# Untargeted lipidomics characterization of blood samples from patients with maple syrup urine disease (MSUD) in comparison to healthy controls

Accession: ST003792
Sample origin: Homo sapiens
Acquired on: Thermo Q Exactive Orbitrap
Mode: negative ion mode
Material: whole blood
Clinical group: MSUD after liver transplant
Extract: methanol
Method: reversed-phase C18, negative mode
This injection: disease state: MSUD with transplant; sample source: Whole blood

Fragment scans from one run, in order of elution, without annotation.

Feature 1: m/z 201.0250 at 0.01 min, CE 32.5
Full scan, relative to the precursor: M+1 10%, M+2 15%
```
201.025 (I=22)
159.013 (I=3)
157.034 (I=6)
59.012 (I=100)
```

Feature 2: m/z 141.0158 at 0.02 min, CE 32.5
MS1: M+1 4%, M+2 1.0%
```
59.012 (I=100)
```

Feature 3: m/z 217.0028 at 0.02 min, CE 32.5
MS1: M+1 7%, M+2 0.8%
```
217.003 (I=27)
174.992 (I=39)
132.055 (I=4)
85.037 (I=3)
59.012 (I=100)
```

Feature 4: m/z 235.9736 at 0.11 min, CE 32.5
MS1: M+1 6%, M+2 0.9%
```
235.974 (I=4)
208.952 (I=4)
191.983 (I=12)
160.963 (I=3)
59.012 (I=100)
```

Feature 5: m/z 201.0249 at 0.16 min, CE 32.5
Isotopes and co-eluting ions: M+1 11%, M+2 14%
```
201.025 (I=27)
159.014 (I=3)
157.034 (I=10)
59.012 (I=100)
```

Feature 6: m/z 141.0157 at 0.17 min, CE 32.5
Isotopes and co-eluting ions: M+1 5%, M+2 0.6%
```
59.012 (I=100)
```

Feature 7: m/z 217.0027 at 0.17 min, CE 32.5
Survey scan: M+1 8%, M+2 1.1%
```
217.003 (I=26)
199.851 (I=3)
174.991 (I=39)
59.012 (I=100)
```

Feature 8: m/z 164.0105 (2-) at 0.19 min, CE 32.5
```
284.033 (I=3)
272.032 (I=2)
269.009 (I=4)
265.014 (I=1)
256.015 (I=1)
255.996 (I=1)
254.994 (I=9)
244.001 (I=7)
239.035 (I=1)
229.995 (I=1)
229.011 (I=1)
228.990 (I=9)
228.042 (I=3)
216.989 (I=4)
212.959 (I=2)
211.003 (I=1)
203.011 (I=2)
200.958 (I=17)
189.979 (I=2)
186.992 (I=2)
186.979 (I=3)
185.972 (I=4)
174.979 (I=10)
169.976 (I=2)
164.010 (I=100)
160.976 (I=4)
147.968 (I=2)
147.044 (I=16)
145.939 (I=1)
141.981 (I=1)
114.957 (I=1)
106.040 (I=3)
105.957 (I=1)
91.569 (I=2)
83.023 (I=1)
72.007 (I=6)
```

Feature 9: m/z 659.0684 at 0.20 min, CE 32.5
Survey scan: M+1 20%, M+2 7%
```
659.067 (I=100)
525.081 (I=15)
511.066 (I=18)
384.989 (I=13)
352.013 (I=27)
351.012 (I=17)
329.030 (I=12)
317.982 (I=9)
311.019 (I=17)
301.034 (I=10)
285.041 (I=21)
55.942 (I=6)
```

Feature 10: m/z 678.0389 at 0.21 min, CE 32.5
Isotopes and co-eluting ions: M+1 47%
```
478.944 (I=39)
347.997 (I=36)
330.034 (I=52)
329.030 (I=100)
316.666 (I=32)
311.700 (I=31)
311.020 (I=39)
301.036 (I=35)
278.836 (I=30)
258.006 (I=48)
134.978 (I=32)
94.924 (I=28)
92.926 (I=53)
78.957 (I=41)
64.081 (I=27)
```

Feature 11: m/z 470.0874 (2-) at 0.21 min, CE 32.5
```
838.236 (I=26)
694.458 (I=31)
545.887 (I=23)
425.908 (I=23)
395.996 (I=43)
393.995 (I=52)
371.371 (I=22)
357.965 (I=29)
351.011 (I=83)
336.037 (I=100)
329.031 (I=46)
313.141 (I=24)
272.892 (I=23)
268.792 (I=24)
234.299 (I=25)
230.219 (I=25)
165.151 (I=22)
128.034 (I=31)
104.341 (I=21)
94.924 (I=60)
91.565 (I=34)
```

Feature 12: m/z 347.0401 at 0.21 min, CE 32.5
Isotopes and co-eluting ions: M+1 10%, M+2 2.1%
```
347.039 (I=22)
257.008 (I=3)
211.000 (I=8)
192.990 (I=3)
150.979 (I=5)
138.979 (I=3)
135.030 (I=18)
96.968 (I=42)
78.957 (I=100)
```

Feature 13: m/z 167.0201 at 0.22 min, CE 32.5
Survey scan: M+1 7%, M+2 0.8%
```
167.020 (I=100)
142.025 (I=1)
124.014 (I=50)
97.003 (I=2)
96.019 (I=6)
92.926 (I=5)
69.008 (I=3)
```

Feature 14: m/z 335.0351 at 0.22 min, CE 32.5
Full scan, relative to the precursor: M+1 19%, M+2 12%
```
335.035 (I=100)
309.055 (I=16)
289.029 (I=35)
281.024 (I=4)
267.047 (I=2)
254.013 (I=15)
243.031 (I=7)
227.052 (I=34)
226.018 (I=2)
221.002 (I=2)
209.041 (I=15)
208.006 (I=2)
200.041 (I=3)
198.025 (I=6)
188.041 (I=14)
187.041 (I=2)
187.004 (I=5)
182.030 (I=4)
181.010 (I=2)
172.009 (I=8)
169.994 (I=8)
167.020 (I=2)
158.030 (I=3)
146.029 (I=2)
145.013 (I=5)
140.019 (I=11)
115.019 (I=10)
112.987 (I=8)
110.898 (I=7)
108.901 (I=4)
103.002 (I=6)
94.923 (I=2)
92.927 (I=5)
89.023 (I=5)
75.007 (I=6)
59.012 (I=2)
```

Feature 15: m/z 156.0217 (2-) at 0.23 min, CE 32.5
```
268.054 (I=5)
256.055 (I=4)
253.030 (I=3)
239.016 (I=6)
229.025 (I=3)
228.023 (I=14)
223.057 (I=3)
213.036 (I=5)
213.013 (I=8)
212.064 (I=16)
202.043 (I=5)
201.012 (I=6)
196.981 (I=4)
185.982 (I=4)
184.981 (I=32)
174.025 (I=4)
172.008 (I=2)
171.002 (I=4)
160.002 (I=3)
159.985 (I=3)
159.002 (I=20)
156.022 (I=100)
144.998 (I=5)
138.914 (I=2)
131.990 (I=4)
118.050 (I=2)
114.055 (I=2)
96.968 (I=16)
96.958 (I=3)
96.920 (I=5)
96.018 (I=2)
91.567 (I=4)
89.979 (I=4)
78.958 (I=3)
74.023 (I=39)
59.012 (I=50)
```

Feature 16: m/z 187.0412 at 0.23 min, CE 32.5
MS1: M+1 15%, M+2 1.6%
```
187.041 (I=100)
129.054 (I=5)
115.019 (I=40)
112.895 (I=1)
110.898 (I=2)
107.049 (I=11)
89.023 (I=10)
80.964 (I=1)
79.956 (I=4)
74.960 (I=1)
71.012 (I=3)
```

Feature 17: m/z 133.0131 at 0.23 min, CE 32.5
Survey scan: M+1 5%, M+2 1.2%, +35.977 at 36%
```
133.013 (I=41)
115.002 (I=100)
96.968 (I=4)
89.023 (I=8)
72.992 (I=10)
71.012 (I=45)
59.012 (I=8)
```

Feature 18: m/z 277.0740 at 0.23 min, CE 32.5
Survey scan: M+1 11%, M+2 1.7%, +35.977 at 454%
```
277.074 (I=100)
241.093 (I=2)
217.052 (I=19)
203.082 (I=2)
199.041 (I=2)
187.041 (I=61)
157.030 (I=48)
149.044 (I=2)
124.006 (I=4)
115.019 (I=26)
113.023 (I=6)
101.023 (I=3)
96.968 (I=9)
96.920 (I=3)
94.923 (I=2)
92.926 (I=2)
89.023 (I=19)
85.028 (I=2)
85.009 (I=3)
78.957 (I=1)
71.012 (I=7)
59.012 (I=3)
```

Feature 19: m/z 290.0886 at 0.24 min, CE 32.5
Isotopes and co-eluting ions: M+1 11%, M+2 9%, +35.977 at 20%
```
290.089 (I=13)
268.964 (I=4)
266.011 (I=6)
242.083 (I=5)
200.056 (I=33)
170.045 (I=5)
154.050 (I=5)
150.055 (I=7)
142.049 (I=7)
128.034 (I=100)
126.055 (I=7)
112.039 (I=5)
108.901 (I=9)
101.023 (I=6)
94.923 (I=6)
92.926 (I=7)
87.007 (I=50)
83.012 (I=6)
59.012 (I=5)
```

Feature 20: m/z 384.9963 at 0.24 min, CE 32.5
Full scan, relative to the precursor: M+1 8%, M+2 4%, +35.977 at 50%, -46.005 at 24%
```
384.997 (I=32)
267.073 (I=32)
211.001 (I=7)
192.990 (I=5)
138.979 (I=4)
135.030 (I=40)
108.901 (I=3)
96.968 (I=4)
96.920 (I=2)
94.924 (I=6)
92.926 (I=9)
78.957 (I=100)
```

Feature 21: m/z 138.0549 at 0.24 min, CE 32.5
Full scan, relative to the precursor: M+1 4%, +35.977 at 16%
```
138.055 (I=100)
123.031 (I=55)
120.044 (I=3)
108.044 (I=6)
92.049 (I=3)
78.957 (I=3)
73.086 (I=2)
```

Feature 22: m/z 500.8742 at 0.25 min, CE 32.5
```
425.060 (I=3)
393.246 (I=3)
369.022 (I=4)
353.010 (I=3)
351.011 (I=4)
289.039 (I=3)
234.973 (I=3)
223.019 (I=3)
215.138 (I=3)
213.263 (I=3)
168.843 (I=3)
165.813 (I=3)
141.016 (I=100)
132.945 (I=10)
130.086 (I=3)
116.971 (I=3)
108.901 (I=25)
105.078 (I=3)
94.924 (I=9)
92.926 (I=12)
78.958 (I=3)
76.896 (I=2)
69.935 (I=2)
59.012 (I=50)
```

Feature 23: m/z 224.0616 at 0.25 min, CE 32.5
```
224.061 (I=46)
164.071 (I=35)
148.043 (I=10)
142.019 (I=33)
141.016 (I=16)
126.002 (I=9)
124.006 (I=28)
96.968 (I=17)
96.959 (I=29)
92.927 (I=19)
78.957 (I=5)
72.960 (I=5)
60.016 (I=45)
59.012 (I=100)
51.895 (I=5)
```

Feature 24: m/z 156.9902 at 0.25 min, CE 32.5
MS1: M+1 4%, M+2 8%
```
59.012 (I=100)
```

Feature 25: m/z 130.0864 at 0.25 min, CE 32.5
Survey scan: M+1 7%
```
130.086 (I=100)
88.039 (I=5)
```

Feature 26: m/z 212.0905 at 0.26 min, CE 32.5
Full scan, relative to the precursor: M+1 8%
```
130.086 (I=100)
130.061 (I=3)
114.055 (I=2)
88.039 (I=9)
59.012 (I=2)
```

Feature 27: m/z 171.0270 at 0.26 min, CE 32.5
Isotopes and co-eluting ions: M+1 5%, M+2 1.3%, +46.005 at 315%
```
96.968 (I=7)
89.023 (I=100)
78.957 (I=2)
```

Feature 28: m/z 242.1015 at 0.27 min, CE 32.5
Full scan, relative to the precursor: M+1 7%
```
242.098 (I=6)
168.043 (I=12)
168.028 (I=6)
143.180 (I=6)
130.086 (I=28)
130.062 (I=5)
114.038 (I=5)
95.886 (I=7)
89.023 (I=100)
88.039 (I=6)
69.022 (I=4)
60.015 (I=9)
59.012 (I=24)
58.031 (I=4)
```

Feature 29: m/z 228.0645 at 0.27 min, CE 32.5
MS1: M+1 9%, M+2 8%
```
130.086 (I=100)
130.061 (I=2)
88.039 (I=9)
```

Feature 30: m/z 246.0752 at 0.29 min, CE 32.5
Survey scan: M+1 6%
```
198.125 (I=2)
164.071 (I=100)
148.043 (I=8)
147.044 (I=26)
72.008 (I=5)
66.916 (I=2)
```

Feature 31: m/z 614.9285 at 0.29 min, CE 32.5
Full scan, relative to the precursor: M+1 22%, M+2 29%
```
223.020 (I=8)
222.936 (I=2)
156.990 (I=6)
141.016 (I=100)
59.012 (I=30)
```

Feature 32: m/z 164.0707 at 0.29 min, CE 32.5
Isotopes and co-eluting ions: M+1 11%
```
164.071 (I=59)
147.044 (I=100)
106.040 (I=3)
103.054 (I=2)
72.007 (I=33)
```

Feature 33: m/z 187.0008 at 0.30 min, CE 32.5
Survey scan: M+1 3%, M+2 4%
```
107.049 (I=21)
89.023 (I=100)
80.963 (I=2)
79.956 (I=8)
```

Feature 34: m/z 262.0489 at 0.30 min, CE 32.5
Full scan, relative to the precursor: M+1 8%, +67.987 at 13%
```
254.956 (I=3)
226.118 (I=4)
213.260 (I=4)
202.048 (I=6)
180.066 (I=14)
164.071 (I=100)
147.044 (I=25)
131.981 (I=3)
72.007 (I=7)
```

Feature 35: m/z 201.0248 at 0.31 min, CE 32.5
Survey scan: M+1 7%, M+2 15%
```
201.025 (I=19)
159.014 (I=3)
157.034 (I=8)
118.968 (I=3)
103.039 (I=3)
78.957 (I=4)
59.012 (I=100)
```

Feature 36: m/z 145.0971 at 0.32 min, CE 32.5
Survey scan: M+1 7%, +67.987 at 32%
```
145.097 (I=100)
128.034 (I=7)
127.050 (I=14)
118.039 (I=3)
118.028 (I=2)
109.039 (I=5)
101.071 (I=2)
99.080 (I=3)
87.007 (I=2)
84.044 (I=4)
62.929 (I=1)
59.015 (I=1)
59.012 (I=6)
```

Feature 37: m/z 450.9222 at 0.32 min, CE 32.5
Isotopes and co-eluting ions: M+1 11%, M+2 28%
```
156.990 (I=73)
59.012 (I=100)
```

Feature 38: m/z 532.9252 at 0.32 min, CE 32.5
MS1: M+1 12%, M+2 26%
```
238.994 (I=2)
156.990 (I=19)
141.016 (I=100)
59.012 (I=61)
```

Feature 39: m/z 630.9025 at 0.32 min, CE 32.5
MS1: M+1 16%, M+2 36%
```
238.993 (I=7)
238.911 (I=6)
156.990 (I=33)
141.016 (I=100)
116.971 (I=3)
59.012 (I=57)
```

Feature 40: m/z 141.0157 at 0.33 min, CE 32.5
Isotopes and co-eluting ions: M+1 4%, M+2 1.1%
```
59.012 (I=100)
```
